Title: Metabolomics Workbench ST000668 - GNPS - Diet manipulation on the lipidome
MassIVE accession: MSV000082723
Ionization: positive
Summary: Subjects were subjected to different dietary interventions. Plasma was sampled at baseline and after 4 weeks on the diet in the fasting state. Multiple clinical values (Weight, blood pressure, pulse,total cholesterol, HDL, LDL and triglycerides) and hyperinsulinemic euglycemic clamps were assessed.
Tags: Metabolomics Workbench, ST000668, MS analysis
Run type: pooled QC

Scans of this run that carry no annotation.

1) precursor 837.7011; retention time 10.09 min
peak_mz	Abund
832.733	999
587.500	80
575.500	67
573.481	207
561.483	181
559.470	107
547.467	79
537.485	59
535.467	300
533.453	72

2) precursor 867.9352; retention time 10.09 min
peak_mz	Abund
837.689	385
832.732	999
815.704	56
587.499	77
575.500	77
573.483	161
561.484	145
559.465	105
547.470	61
537.486	44
535.466	203
533.452	70

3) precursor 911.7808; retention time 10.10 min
peak_mz	Abund
911.775	674
896.763	77
879.735	180
601.514	422
599.499	999
597.484	377
59.063	77

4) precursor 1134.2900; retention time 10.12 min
peak_mz	Abund
1134.304	886
966.840	999
966.667	44
954.840	91
940.822	118

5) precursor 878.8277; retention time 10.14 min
peak_mz	Abund
838.781	148
838.692	416
838.630	65
820.737	203
603.531	187
577.518	271
575.500	855
551.497	58
549.484	797
547.469	926
523.469	581
521.452	999
184.072	46
102.128	159

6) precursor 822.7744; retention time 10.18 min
peak_mz	Abund
805.712	71
799.674	350
605.538	74
604.534	50
579.522	125
578.519	86
577.508	855
576.504	603
575.500	142
551.492	276
550.488	241
549.477	999
548.473	789
547.469	210
525.476	665
524.473	684
523.464	531
522.458	315
521.452	113

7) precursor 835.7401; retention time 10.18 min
peak_mz	Abund
835.745	544
822.741	999
579.524	43
577.508	287
576.502	244
575.500	67
551.491	85
550.487	82
549.476	334
548.472	261
547.467	73
525.474	233
524.472	208
523.464	153
522.456	89

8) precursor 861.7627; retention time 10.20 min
peak_mz	Abund
861.761	594
858.749	999
841.724	94
601.514	129
599.500	162
587.501	51
585.486	50
573.485	58
563.500	112
561.484	310
559.469	84
59.062	53

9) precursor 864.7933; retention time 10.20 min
peak_mz	Abund
864.789	624
861.760	999
858.746	629
841.720	64
602.517	41
601.516	91
599.495	74
577.513	126
564.500	54
563.497	79
562.487	42
561.484	137
88.112	95

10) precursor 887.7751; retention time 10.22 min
peak_mz	Abund
887.776	721
885.282	69
884.766	999
867.740	119
866.829	62
601.516	119
599.501	364
597.484	85
589.514	122
587.501	247
585.480	74
580.829	57
575.499	445
573.485	126
59.063	122

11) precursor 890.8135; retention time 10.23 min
peak_mz	Abund
890.804	904
887.774	999
885.281	53
884.763	887
873.739	41
867.734	112
866.838	52
855.732	45
603.528	79
601.517	123
599.500	230
597.484	57
589.512	108
587.498	197
585.488	46
580.823	54
579.530	67
577.516	71
575.499	349
573.484	88
88.113	288

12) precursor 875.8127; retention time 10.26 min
peak_mz	Abund
872.970	43
858.750	649
840.739	58
604.526	103
603.523	124
602.512	591
601.509	620
600.505	279
599.501	48
580.525	67
579.523	86
578.512	790
577.509	999
576.504	666
575.496	287
574.489	95

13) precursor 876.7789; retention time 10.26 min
peak_mz	Abund
876.779	999
859.752	79
858.746	71
605.529	12
604.527	30
603.516	80
602.511	161
601.506	132
600.503	59
599.498	10
580.525	21
579.516	92
578.511	228
577.507	239
576.502	151
575.494	64
574.488	19

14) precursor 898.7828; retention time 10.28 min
peak_mz	Abund
898.775	904
895.901	76
881.749	966
863.741	137
627.530	41
625.514	90
603.527	323
603.117	65
602.545	43
601.512	999
599.497	948
575.499	96
339.288	67
337.273	53
265.251	42
263.236	86
261.220	44

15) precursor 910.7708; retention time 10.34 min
peak_mz	Abund
910.782	999
893.754	64
892.844	160
875.738	7
828.710	14
651.529	13
637.513	13
630.617	34
628.600	7
625.518	23
623.503	39
615.533	7
613.516	40
612.603	27
611.502	31
601.516	11
591.532	24
589.516	166
587.501	9
577.516	8
563.502	35
339.290	7
337.272	8
327.289	9
287.236	16
269.226	9
264.269	16
262.252	13
203.180	8

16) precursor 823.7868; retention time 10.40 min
peak_mz	Abund
796.735	62
578.520	549
577.517	204
552.505	227
551.500	137
550.489	999
549.486	476
524.474	569
523.471	382

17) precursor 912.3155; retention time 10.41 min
peak_mz	Abund
912.309	847
895.771	48
863.775	999
823.754	163
615.531	79
613.516	41
612.883	57
611.876	101
610.868	121
609.862	170
608.857	201
607.849	170
604.532	52
603.525	41
590.519	62
589.512	74
578.516	78
577.511	45
564.502	118
563.496	73
550.487	86
549.486	44
524.472	42

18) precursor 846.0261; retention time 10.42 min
peak_mz	Abund
822.750	715
577.516	525
551.501	217
549.486	999
523.470	578

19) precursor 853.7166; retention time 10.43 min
peak_mz	Abund
853.721	850
603.532	102
577.516	229
575.501	999
551.501	466
549.485	349

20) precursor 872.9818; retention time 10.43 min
peak_mz	Abund
855.738	96
853.721	999
601.516	44
599.500	230
577.515	161
575.500	477
573.483	85
551.500	233
549.484	92

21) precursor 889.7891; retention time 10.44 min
peak_mz	Abund
889.789	125
603.527	123
601.514	999
577.514	886
575.498	960

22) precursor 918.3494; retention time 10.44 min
peak_mz	Abund
918.343	999
915.403	36
615.891	47
615.508	53
614.895	330
613.887	874
612.881	316

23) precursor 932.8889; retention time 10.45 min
peak_mz	Abund
924.795	999
907.769	148
651.531	103
627.532	114
625.514	228
623.498	77
603.532	506
601.518	50
577.516	133
575.501	43
339.288	44
102.129	138

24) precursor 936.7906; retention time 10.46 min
peak_mz	Abund
936.796	338
932.853	940
932.763	147
924.791	999
918.856	157
907.764	150
651.529	72
627.529	83
625.516	160
623.500	55
603.531	338
601.516	47
591.532	50
577.519	77

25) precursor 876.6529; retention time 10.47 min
peak_mz	Abund
873.974	60
859.760	278
841.747	45
688.597	45
605.539	98
604.535	82
603.522	999
602.519	837
601.516	247
579.522	702
578.518	723
577.508	969
576.504	816
575.501	290
369.350	111

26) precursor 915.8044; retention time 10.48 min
peak_mz	Abund
915.808	362
879.736	418
613.890	294
612.883	846
611.877	999
610.871	228

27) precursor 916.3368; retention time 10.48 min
peak_mz	Abund
916.333	999
613.890	245
612.883	628
611.876	685
610.871	67

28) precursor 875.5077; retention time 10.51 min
peak_mz	Abund
872.978	71
858.757	384
840.746	59
604.532	217
603.532	115
602.517	999
601.513	843
578.516	811
577.513	823
576.501	950
575.498	823
263.236	58

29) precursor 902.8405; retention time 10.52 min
peak_mz	Abund
885.778	267
629.539	75
628.534	52
605.538	442
604.535	383
603.524	999
602.519	587
601.513	396
600.504	79
599.500	52
579.522	44
578.519	46
577.514	53

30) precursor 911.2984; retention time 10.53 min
peak_mz	Abund
911.303	637
902.804	999
885.773	186
629.540	86
628.535	70
611.877	46
610.870	72
609.863	102
608.856	109
607.851	126
606.844	104
605.537	528
604.534	464
603.525	985
602.519	706
601.513	300
600.501	100
579.524	48
578.516	59
577.511	51

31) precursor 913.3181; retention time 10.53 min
peak_mz	Abund
913.316	999
911.304	182
902.799	78
895.860	26
894.860	18
885.776	15
613.886	32
612.881	84
611.875	141
610.869	207
609.863	256
608.857	236
607.851	54
606.845	34
605.537	23
604.535	23
603.522	43
602.518	28
601.512	15
592.535	16
591.530	14

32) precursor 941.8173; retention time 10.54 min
peak_mz	Abund
941.821	592
913.798	147
913.315	999
911.299	60
612.879	105
611.874	174
610.869	240
609.861	332
608.856	266
59.063	75

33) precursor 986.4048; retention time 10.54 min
peak_mz	Abund
986.409	894
941.819	999
913.797	96
913.312	623
612.879	60
611.877	72
610.868	126
609.863	166
608.854	109
102.128	44
88.113	159

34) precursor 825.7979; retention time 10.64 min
peak_mz	Abund
580.535	52
579.530	59
552.504	897
551.500	999
524.472	54
523.469	72

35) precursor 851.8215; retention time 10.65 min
peak_mz	Abund
825.768	53
578.518	999
577.516	598
552.503	785
551.501	441
550.489	52

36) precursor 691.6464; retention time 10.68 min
peak_mz	Abund
370.354	999
369.351	964

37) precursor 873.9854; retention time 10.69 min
peak_mz	Abund
691.618	275
370.354	999
369.350	814

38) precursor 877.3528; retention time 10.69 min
peak_mz	Abund
860.773	62
604.534	810
603.530	793
580.534	74
579.530	66
578.518	995
577.514	999
576.504	87
575.500	74

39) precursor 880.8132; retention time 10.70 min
peak_mz	Abund
880.811	608
877.799	198
607.546	48
606.543	87
605.538	55
604.536	669
603.532	405
581.529	69
580.529	165
579.525	118
578.520	999
577.516	683
576.504	61

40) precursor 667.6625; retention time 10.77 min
peak_mz	Abund
370.354	999
369.350	931
161.132	53
147.117	46
